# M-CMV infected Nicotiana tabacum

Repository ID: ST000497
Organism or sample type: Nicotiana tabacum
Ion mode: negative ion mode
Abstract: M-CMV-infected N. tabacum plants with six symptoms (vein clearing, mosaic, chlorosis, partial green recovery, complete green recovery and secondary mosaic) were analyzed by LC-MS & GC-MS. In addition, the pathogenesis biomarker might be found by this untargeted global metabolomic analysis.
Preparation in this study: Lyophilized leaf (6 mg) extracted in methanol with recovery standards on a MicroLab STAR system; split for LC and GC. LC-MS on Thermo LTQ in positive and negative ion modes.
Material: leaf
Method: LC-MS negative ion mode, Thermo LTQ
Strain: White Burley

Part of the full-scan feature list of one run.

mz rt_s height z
190.9 33 8.0e5 1
391.2 33 9.3e3 -
382.7 33 6.0e3 1
173.0 34 3.7e4 1
409.1 34 6.1e3 -
274.0 35 1.8e4 -
275.0 36 7.3e4 1
392.9 36 1.2e4 -
132.9 36 4.3e6 1
194.9 36 2.8e5 1
230.8 36 1.8e5 1
115.1 36 1.4e5 1
266.8 36 9.4e4 1
117.1 36 5.9e4 1
103.0 36 4.3e4 1
357.0 36 3.4e4 -
259.0 36 2.3e4 -
266.1 36 2.3e4 -
292.8 36 1.8e4 -
305.0 36 8.3e3 -
207.0 36 7.9e3 -
454.6 36 5.7e3 -
145.0 36 3.6e4 -
288.9 36 3.4e4 1
145.9 37 2.0e5 1
95.1 37 4.1e4 -
333.1 37 2.8e4 -
243.9 37 1.7e4 -
307.0 37 1.1e4 -
203.0 37 8.2e3 -
409.0 37 7.2e3 -
412.8 37 6.7e3 -
191.0 37 6.2e5 1
97.0 37 2.7e5 1
209.0 37 1.2e5 -
268.9 37 1.7e4 1
271.0 37 1.3e4 1
233.0 37 1.3e4 -
327.1 37 1.1e4 -
277.1 37 1.1e4 1
